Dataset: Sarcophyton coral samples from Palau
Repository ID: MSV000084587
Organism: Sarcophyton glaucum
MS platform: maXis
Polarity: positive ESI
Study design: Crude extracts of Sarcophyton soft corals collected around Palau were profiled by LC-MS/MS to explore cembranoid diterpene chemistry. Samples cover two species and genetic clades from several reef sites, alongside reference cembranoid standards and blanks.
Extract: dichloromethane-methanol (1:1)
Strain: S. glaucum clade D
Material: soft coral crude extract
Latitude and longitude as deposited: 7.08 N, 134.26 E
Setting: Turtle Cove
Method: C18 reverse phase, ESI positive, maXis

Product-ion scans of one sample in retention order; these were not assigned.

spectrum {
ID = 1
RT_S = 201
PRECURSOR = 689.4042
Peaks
359.2039  26
358.1979  200
357.1947  1000
356.1827  62
355.1790  280
}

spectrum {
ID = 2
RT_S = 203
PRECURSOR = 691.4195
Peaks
359.2051  45
358.1982  208
357.1946  1000
356.1826  29
355.1794  114
}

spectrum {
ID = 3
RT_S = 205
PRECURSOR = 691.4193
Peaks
373.1898  28
359.2072  66
358.1988  229
357.1947  1000
356.1834  43
355.1791  172
327.1798  14
326.1750  39
173.0718  14
}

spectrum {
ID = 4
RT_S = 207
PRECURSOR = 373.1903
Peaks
373.1913  1000
371.2136  161
371.1734  551
355.1775  140
339.1828  113
326.1708  94
259.1145  158
203.0855  92
173.1111  96
173.0732  157
169.0798  120
159.0949  162
145.0777  145
133.0782  146
}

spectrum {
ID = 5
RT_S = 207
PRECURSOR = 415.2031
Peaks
415.2010  1000
413.1883  79
373.1866  49
357.1928  149
357.1576  57
356.1846  107
355.1765  436
353.1629  62
319.1468  53
315.1125  29
311.1876  50
157.0807  33
143.0642  29
107.0581  30
}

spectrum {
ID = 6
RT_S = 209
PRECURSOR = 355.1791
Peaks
355.1792  1000
353.1660  7
337.1639  13
249.1093  7
211.1268  7
183.0920  9
177.0725  10
169.0783  9
159.0960  10
155.0626  9
149.0783  7
145.0788  16
144.0665  6
135.0558  8
}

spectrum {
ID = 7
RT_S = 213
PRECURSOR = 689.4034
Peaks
689.4065  24
373.1912  39
371.1693  19
359.2093  44
358.1986  128
357.1941  618
356.1826  220
355.1793  1000
353.1663  12
341.1979  24
327.1790  11
326.1728  18
325.1688  14
227.0891  11
}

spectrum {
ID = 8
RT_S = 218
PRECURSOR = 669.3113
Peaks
669.3103  1000
622.0285  28
508.2618  31
507.2543  117
365.1003  14
357.1951  67
355.2151  15
355.1783  93
353.1647  17
347.0836  10
343.1320  53
341.2032  9
339.1811  10
262.0997  20
}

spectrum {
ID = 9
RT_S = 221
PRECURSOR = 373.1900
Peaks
373.1897  712
371.2137  106
371.1761  373
356.1821  136
355.1799  1000
341.1587  138
327.1459  180
325.1686  134
290.2002  171
271.1515  149
241.1061  159
227.0882  276
173.0731  119
135.0584  118
}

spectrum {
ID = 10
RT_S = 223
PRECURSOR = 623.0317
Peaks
623.0317  1000
558.0157  237
541.0081  78
540.0038  788
477.9857  325
475.9902  153
457.9797  40
455.9840  139
415.9659  82
413.9728  108
393.9625  153
351.9516  63
331.9437  77
289.9320  45
}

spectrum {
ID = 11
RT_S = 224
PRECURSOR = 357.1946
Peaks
357.1945  1000
355.1796  456
342.2324  50
339.1838  32
285.1702  32
241.1062  33
238.1573  27
185.1132  36
175.0944  28
161.0743  39
159.0960  27
147.0926  27
145.0779  52
105.0438  64
}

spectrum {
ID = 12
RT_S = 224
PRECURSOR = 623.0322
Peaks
623.0319  1000
558.0147  248
541.0056  85
540.0043  749
477.9838  288
475.9911  154
455.9833  145
415.9660  100
413.9708  104
393.9636  143
351.9507  52
331.9434  73
289.9310  48
}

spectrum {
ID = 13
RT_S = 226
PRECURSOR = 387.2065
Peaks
387.2060  773
385.1880  42
359.1804  28
341.1671  26
327.1862  33
325.1298  26
286.1734  145
285.1701  1000
227.0877  17
188.0248  53
145.0771  29
124.9963  277
121.0750  16
93.0427  28
}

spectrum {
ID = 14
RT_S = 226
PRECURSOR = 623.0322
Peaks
623.0313  1000
558.0143  220
541.0065  83
540.0039  799
477.9846  291
475.9893  146
457.9782  42
455.9825  129
415.9662  92
413.9711  113
393.9633  160
351.9498  58
331.9448  77
289.9326  44
}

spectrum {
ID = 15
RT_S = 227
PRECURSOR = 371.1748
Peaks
371.1735  63
353.1629  20
340.1489  44
339.1470  244
327.1364  28
326.1343  147
325.1306  1000
313.1321  25
311.1506  95
255.0844  27
227.0877  26
213.0714  14
203.1224  18
188.0244  100
}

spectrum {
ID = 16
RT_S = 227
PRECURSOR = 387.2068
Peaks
387.2057  1000
385.1909  65
359.1804  93
358.1906  95
330.1934  102
325.1316  310
286.1718  185
285.1700  888
227.0879  216
208.1526  162
203.1263  95
188.0245  425
159.0947  84
124.9960  424
}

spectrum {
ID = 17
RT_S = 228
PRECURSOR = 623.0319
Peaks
623.0317  1000
558.0156  238
541.0063  74
540.0034  750
477.9852  273
475.9899  157
457.9802  47
455.9837  132
415.9666  94
413.9713  80
393.9643  138
351.9502  49
331.9434  78
289.9312  39
}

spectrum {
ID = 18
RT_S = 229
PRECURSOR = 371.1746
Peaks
371.1750  68
369.1955  20
353.1631  45
340.1499  35
339.1461  220
327.1375  20
326.1325  137
325.1301  1000
313.1325  28
311.1508  61
255.0825  18
227.0885  18
203.1263  24
188.0252  108
}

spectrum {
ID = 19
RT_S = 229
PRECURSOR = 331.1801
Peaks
227.1279  1000
213.1111  714
209.1156  732
189.0718  639
183.0982  587
177.0716  753
173.0761  582
171.0968  683
169.0799  706
161.0744  663
157.0794  703
145.0782  577
143.0617  693
133.0772  684
}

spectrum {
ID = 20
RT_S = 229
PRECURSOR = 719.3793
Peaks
387.2058  339
373.2224  70
373.1889  174
372.1764  203
371.1741  1000
369.1585  98
357.1943  181
355.1785  146
353.1620  157
339.1462  78
326.1342  91
325.1292  455
285.1706  81
188.0265  87
}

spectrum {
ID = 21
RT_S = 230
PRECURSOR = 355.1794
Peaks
355.1788  1000
353.1615  92
339.1764  70
269.0461  48
177.0703  58
171.0938  50
170.0856  44
160.0683  78
159.0964  55
157.0792  70
145.0765  81
119.0611  115
105.0426  110
91.0256  50
}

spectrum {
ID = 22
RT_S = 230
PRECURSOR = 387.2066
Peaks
387.2055  913
385.1954  33
359.1739  22
341.1691  29
327.1862  26
325.1320  28
287.1741  20
286.1745  154
285.1697  1000
188.0237  31
185.0762  17
157.0778  15
124.9957  317
119.0612  22
}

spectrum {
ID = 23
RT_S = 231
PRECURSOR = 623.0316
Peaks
623.0314  1000
558.0148  253
541.0074  80
540.0036  758
477.9851  280
475.9897  169
457.9800  43
455.9827  150
415.9661  85
413.9712  88
393.9623  137
351.9512  57
331.9440  87
289.9309  36
}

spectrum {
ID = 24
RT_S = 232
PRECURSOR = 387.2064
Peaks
387.2072  1000
385.1937  119
369.1551  50
358.1865  48
341.1669  47
325.2051  43
325.1328  207
286.1708  55
285.1694  704
227.0905  84
208.1506  100
199.0544  41
188.0259  148
124.9960  214
}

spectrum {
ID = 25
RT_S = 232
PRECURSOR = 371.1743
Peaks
371.1752  65
353.1642  76
340.1510  25
339.1466  164
327.1387  23
326.1349  163
325.1302  1000
313.1310  31
312.1566  22
311.1503  99
227.0879  27
203.1245  34
188.0255  94
187.0188  18
}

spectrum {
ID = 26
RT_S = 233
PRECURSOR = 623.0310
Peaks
623.0314  1000
558.0136  232
541.0060  77
540.0031  731
477.9851  293
475.9891  171
455.9825  137
415.9660  100
413.9696  99
393.9635  154
353.9474  39
351.9525  53
331.9434  85
289.9292  55
}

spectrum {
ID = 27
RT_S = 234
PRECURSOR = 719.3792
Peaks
401.2221  438
388.2102  125
387.2076  357
373.1904  138
372.1779  219
371.1745  1000
357.1945  123
355.1779  344
353.1637  240
342.2040  126
341.1972  364
326.1349  128
325.1299  597
311.1509  133
}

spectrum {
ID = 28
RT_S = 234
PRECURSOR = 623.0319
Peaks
623.0316  1000
558.0145  224
541.0081  71
540.0026  703
477.9845  303
475.9899  178
457.9807  39
455.9830  127
415.9639  98
413.9694  95
393.9635  146
351.9510  57
331.9444  79
289.9297  48
}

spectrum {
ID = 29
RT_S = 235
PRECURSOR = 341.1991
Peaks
341.1992  1000
339.1825  97
307.1497  78
293.0414  78
191.0056  66
167.0047  56
158.9751  94
156.0154  270
148.9905  91
145.0783  47
130.9777  187
105.0438  45
98.9485  85
93.0421  47
}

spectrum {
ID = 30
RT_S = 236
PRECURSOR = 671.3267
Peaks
671.3266  1000
510.2752  26
509.2694  101
365.0976  12
358.1977  9
357.1949  47
356.1827  22
355.1790  99
345.1444  9
344.1393  84
342.2031  10
341.1989  67
339.1848  13
263.1092  25
}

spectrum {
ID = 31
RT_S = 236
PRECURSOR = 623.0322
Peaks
623.0319  1000
558.0156  275
541.0061  89
540.0035  882
477.9854  298
475.9902  181
457.9786  54
455.9830  156
415.9666  97
413.9719  122
393.9635  161
351.9511  67
333.9400  41
331.9444  81
}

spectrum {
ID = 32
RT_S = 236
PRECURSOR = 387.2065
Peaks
387.2069  1000
385.2229  136
385.1907  88
327.1575  84
325.1323  126
285.1716  368
227.0870  101
188.0234  94
183.0996  87
161.0713  94
156.0130  96
145.0773  192
131.0595  138
124.9974  246
}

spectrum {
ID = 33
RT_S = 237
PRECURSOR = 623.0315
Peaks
623.0317  1000
558.0160  263
541.0068  83
540.0046  803
477.9857  302
475.9890  156
457.9791  45
455.9821  151
415.9675  104
413.9711  87
393.9624  146
351.9516  53
331.9433  72
289.9310  51
}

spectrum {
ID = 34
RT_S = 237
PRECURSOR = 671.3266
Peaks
671.3266  1000
510.2744  32
509.2695  115
371.1727  40
359.2122  55
358.2034  58
357.1952  198
356.1850  42
355.2144  112
355.1787  448
353.1644  50
342.2009  31
341.1982  208
339.1844  113
}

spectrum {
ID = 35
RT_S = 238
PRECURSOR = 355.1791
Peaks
355.1786  1000
353.1664  81
339.1843  42
297.1346  34
281.1759  36
260.9209  35
251.1614  35
197.1128  55
161.0750  37
157.0768  43
131.0625  42
121.0764  37
119.0592  41
105.0442  49
}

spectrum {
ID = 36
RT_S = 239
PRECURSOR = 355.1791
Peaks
355.1768  1000
353.1618  180
339.1785  116
327.1455  100
297.1697  149
189.0665  95
169.0801  186
166.0585  111
159.0595  100
147.0930  144
145.0820  171
143.0641  116
139.0901  98
105.0452  222
}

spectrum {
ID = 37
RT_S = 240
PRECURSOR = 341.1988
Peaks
341.1980  1000
339.1822  149
240.1375  44
185.1159  38
149.0722  58
145.0798  58
133.0770  50
129.0457  39
123.0553  43
121.0751  94
109.0713  38
109.0381  41
107.0573  76
95.0207  47
}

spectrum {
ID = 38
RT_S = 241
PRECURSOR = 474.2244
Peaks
474.2229  196
411.2289  217
410.2231  1000
359.1853  64
330.2634  100
311.1550  66
307.2384  233
306.2301  278
298.1426  46
283.1151  53
163.0925  47
140.0448  52
135.0562  61
123.0922  90
}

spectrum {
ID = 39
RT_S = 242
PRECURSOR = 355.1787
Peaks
355.1804  1000
353.1653  65
294.2076  51
275.1192  50
257.1351  47
257.1036  47
183.0898  55
180.0805  68
173.1176  46
163.0491  108
157.0836  60
145.0574  47
133.0806  76
117.0430  53
}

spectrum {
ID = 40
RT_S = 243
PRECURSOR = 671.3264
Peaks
671.3255  1000
510.2737  32
509.2696  100
359.2466  16
359.2107  17
358.1970  17
357.1959  124
356.1812  14
355.2131  25
355.1793  47
344.1385  36
341.2014  31
339.1819  25
325.2052  14
}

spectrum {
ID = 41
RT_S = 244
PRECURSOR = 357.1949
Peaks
357.1935  1000
355.2131  177
355.1772  252
327.1794  56
320.1913  43
294.2095  72
225.1143  42
209.1174  41
183.0976  50
171.0950  49
149.0726  49
133.0797  46
121.0767  50
93.0406  42
}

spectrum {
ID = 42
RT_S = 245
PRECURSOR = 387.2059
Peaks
387.2064  1000
385.2220  18
359.1819  27
355.1779  16
341.1752  25
327.1875  15
325.2030  15
287.1783  31
286.1717  76
285.1707  599
147.0583  18
133.0754  16
124.9957  227
93.0407  17
}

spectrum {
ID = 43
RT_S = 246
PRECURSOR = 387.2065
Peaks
387.2065  1000
385.1971  33
359.1842  26
341.1672  29
327.1776  14
325.1708  19
286.1716  77
285.1700  521
159.0939  13
131.0632  23
124.9960  147
121.0752  15
119.0600  14
107.0593  19
}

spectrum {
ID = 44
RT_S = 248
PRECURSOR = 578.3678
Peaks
578.3664  960
576.3519  542
562.3596  50
561.3593  187
560.3548  427
359.6827  21
356.1600  19
341.1976  21
337.1255  23
178.0811  19
132.0783  403
105.0833  85
104.0798  1000
86.0673  41
}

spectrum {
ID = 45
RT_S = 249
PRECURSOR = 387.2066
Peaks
387.2075  1000
385.1894  189
371.1725  87
359.1834  140
343.1831  79
341.1742  173
327.1472  101
325.1997  156
285.1680  264
199.1312  73
195.0805  84
171.0983  88
124.9958  96
109.0358  76
}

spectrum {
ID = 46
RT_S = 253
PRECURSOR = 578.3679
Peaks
578.3679  1000
562.3630  48
561.3589  208
560.3564  487
426.2421  31
386.2126  57
252.1301  23
178.0874  22
176.0709  21
133.0799  27
132.0786  354
105.0828  42
104.0798  821
86.0663  36
}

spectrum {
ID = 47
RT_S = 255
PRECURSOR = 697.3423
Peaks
697.3425  1000
695.3275  34
694.3326  8
536.2889  30
535.2860  100
421.1256  9
365.0966  13
358.1504  14
357.1476  114
347.0855  7
276.1183  39
237.0459  6
228.0413  10
156.0149  8
}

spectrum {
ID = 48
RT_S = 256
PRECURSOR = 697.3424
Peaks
697.3427  1000
695.3297  42
536.2906  34
535.2869  142
421.1238  12
397.1898  15
383.2093  7
365.0965  21
359.2108  9
357.6522  13
357.1479  39
347.0857  14
325.2048  9
276.1182  20
}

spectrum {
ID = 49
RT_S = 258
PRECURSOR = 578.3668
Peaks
578.3661  1000
576.3487  42
563.3663  29
562.3676  39
561.3610  240
560.3563  599
387.2141  21
386.2110  29
234.1195  28
178.0868  40
133.0815  23
132.0783  318
105.0837  31
104.0796  810
}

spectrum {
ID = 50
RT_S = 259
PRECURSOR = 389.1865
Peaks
389.1855  1000
387.2417  107
387.2020  495
372.1760  85
371.1775  64
359.1783  102
341.1675  103
313.1641  74
173.1108  57
145.0775  125
135.0948  56
133.0770  66
95.0585  55
93.0411  82
}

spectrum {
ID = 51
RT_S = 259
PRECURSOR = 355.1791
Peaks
355.1786  1000
353.1685  15
187.0173  10
173.0741  9
169.0797  9
163.0562  11
158.9751  13
157.0800  10
156.0159  29
148.9892  12
135.0576  13
130.9779  12
119.0632  10
93.0409  13
}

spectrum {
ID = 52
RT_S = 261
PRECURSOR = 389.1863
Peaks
389.1858  1000
387.2084  419
387.1609  71
386.1982  56
371.1780  95
359.1836  68
353.1742  126
341.1712  60
241.0572  61
185.1114  83
135.0576  65
107.0553  57
105.0428  76
93.0418  79
}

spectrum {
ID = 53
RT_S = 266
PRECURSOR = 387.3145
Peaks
387.3132  45
385.2269  73
370.2892  74
369.3021  50
352.2755  94
351.2916  85
333.2798  68
158.0602  74
133.0729  127
116.0640  65
116.0450  376
115.0607  1000
113.0443  63
70.0337  212
}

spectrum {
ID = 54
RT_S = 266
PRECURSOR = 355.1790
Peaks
355.1784  1000
327.1850  52
311.1570  35
239.1243  38
194.0921  32
187.0932  34
171.0959  40
155.0633  66
148.9898  51
131.0604  41
121.0741  43
107.0590  39
105.0438  36
93.0406  39
}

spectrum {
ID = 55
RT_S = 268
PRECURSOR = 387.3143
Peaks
385.2257  304
385.1909  248
359.1806  116
352.2741  136
341.1665  71
333.2817  73
331.1469  69
325.2041  151
133.0748  114
116.0442  369
115.0608  1000
113.0453  74
97.0742  69
70.0327  198
}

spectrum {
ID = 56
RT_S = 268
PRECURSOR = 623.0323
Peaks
623.0314  1000
558.0143  271
541.0064  81
540.0038  861
477.9843  320
475.9891  171
457.9772  50
455.9828  151
415.9651  88
413.9704  114
393.9630  171
351.9508  61
331.9436  99
289.9316  50
}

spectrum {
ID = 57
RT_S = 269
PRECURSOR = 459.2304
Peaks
459.2303  1000
457.2148  13
417.2134  9
401.2177  24
400.2108  171
399.2072  620
357.1964  9
356.2190  18
355.2156  66
341.1838  8
340.1887  48
339.1837  166
295.1904  13
}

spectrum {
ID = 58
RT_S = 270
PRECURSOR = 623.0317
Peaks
623.0320  1000
558.0148  252
541.0074  93
540.0032  765
477.9854  296
475.9881  160
457.9807  51
455.9823  141
415.9675  93
413.9714  90
393.9632  154
351.9502  61
331.9436  64
291.9276  37
}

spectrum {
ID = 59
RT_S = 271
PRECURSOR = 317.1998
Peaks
281.1789  597
197.1140  603
183.0972  620
177.0711  621
159.0953  844
157.0796  665
147.0943  699
147.0578  682
145.0782  958
133.0773  959
131.0614  815
119.0600  1000
107.0588  765
105.0431  782
}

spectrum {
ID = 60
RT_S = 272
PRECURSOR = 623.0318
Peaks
623.0320  1000
558.0148  230
541.0062  74
540.0042  848
477.9853  284
475.9901  164
455.9821  139
415.9672  100
413.9716  99
393.9635  159
351.9517  52
331.9452  89
289.9294  45
269.9244  53
}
